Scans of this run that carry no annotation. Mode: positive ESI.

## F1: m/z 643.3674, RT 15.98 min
strong (>30%): 641.473 627.327 599.357 581.324 475.177 473.150 468.193
medium (5-30%): 625.223 598.950 597.465 597.166 595.493 571.615 560.766 558.960 555.201 553.148 511.041 493.295 476.123 474.175 467.406 465.140 457.127 449.214 428.172 353.053 301.290

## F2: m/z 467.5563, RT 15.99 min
strong (>30%): 451.308 449.192 423.239 421.444 403.199 355.004 319.904 311.008 283.190 239.107
medium (5-30%): 465.082 452.218 439.334 422.079 410.244 381.088 376.122 339.035 327.101 313.250 311.302 258.999 217.031 190.924 166.963 161.120 137.141 133.081

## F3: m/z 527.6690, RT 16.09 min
strong (>30%): 509.394 483.364 313.104 259.078
medium (5-30%): 485.346 484.395 455.280 403.300 358.105 327.134 314.060 295.159 269.149 260.050
weak (<5%): 518.616 510.299 508.897 499.249 395.186 318.335 270.991 244.968 232.004 204.834 192.017 177.057

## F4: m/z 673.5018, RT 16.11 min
strong (>30%): 655.400 653.430 630.407 629.439 383.334
medium (5-30%): 671.346 656.412 654.413 638.420 637.389 631.463 628.423 627.384 602.510 601.532 389.183 384.352 333.187
weak (<5%): 671.551 657.332 639.106 627.621 626.491 585.368 381.206 321.202

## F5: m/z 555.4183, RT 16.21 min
strong (>30%): 539.287 537.294 511.196 468.141 467.199 371.206 300.220
medium (5-30%): 553.209 536.558 528.666 519.491 509.268 494.303 493.231 483.303 456.213 456.022 435.303 379.235 370.977 347.304 313.114 311.241 299.232 283.242 256.084 231.013 191.147

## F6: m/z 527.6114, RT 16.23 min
strong (>30%): 509.358 483.308 327.165 313.064 259.080
medium (5-30%): 511.402 510.313 508.604 484.296 482.259 444.091 442.078 441.055 431.223 371.133 360.739 359.046 358.658 358.107 357.857 350.303 343.772 328.169 283.228 270.076 269.122 249.108 190.848

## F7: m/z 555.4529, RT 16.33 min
strong (>30%): 553.296 511.243 467.254 449.204 371.135 327.162 298.259 283.297
medium (5-30%): 539.541 539.247 537.226 525.397 512.333 470.116 405.148 388.963 387.238 385.764 371.342 347.342 347.142 313.090 310.365 300.234 270.304 259.038 243.097 217.111

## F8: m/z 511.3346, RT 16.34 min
strong (>30%): 507.333 495.249 493.206 491.449 467.194 465.304 449.301 382.148 371.116 343.078 327.184 283.149
medium (5-30%): 509.363 494.206 493.394 492.464 481.330 466.257 464.951 463.218 442.269 395.241 372.147 344.077 303.046 270.887 259.147 199.059

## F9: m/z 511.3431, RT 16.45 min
strong (>30%): 495.252 493.409 493.224 492.485 467.273 465.335 450.140 371.158 343.072 327.157 283.102 256.210
medium (5-30%): 509.215 495.057 494.339 488.304 476.102 469.243 464.096 423.211 406.290 344.105 340.148 303.087 259.142 255.191 249.209 158.929

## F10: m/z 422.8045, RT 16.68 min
strong (>30%): 337.220 336.232
medium (5-30%): 351.259 350.214 338.242 322.258 148.074 134.085
weak (<5%): 377.277 296.226 162.122

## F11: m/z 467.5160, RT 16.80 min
strong (>30%): 451.280 426.393 421.217 354.993 283.059 259.059 239.177
medium (5-30%): 450.519 450.194 424.180 423.253 422.327 421.755 421.419 421.000 405.320 310.932 299.061 261.016 257.193 243.113 215.103 212.962 203.137 197.053 187.053 177.031 149.130

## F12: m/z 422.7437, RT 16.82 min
strong (>30%): 336.201
medium (5-30%): 377.274 351.282 350.247 338.221 337.244 322.241 195.070 148.088
weak (<5%): 379.352 378.295 376.669 365.317 323.290

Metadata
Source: Fungi
Instrument: amaZon X
Preparation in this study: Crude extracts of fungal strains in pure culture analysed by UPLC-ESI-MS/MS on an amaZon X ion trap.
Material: crude extract of pure fungal culture
Method: UPLC-ESI-MS/MS, amaZon X
Setting: root endosphere isolate
Dataset: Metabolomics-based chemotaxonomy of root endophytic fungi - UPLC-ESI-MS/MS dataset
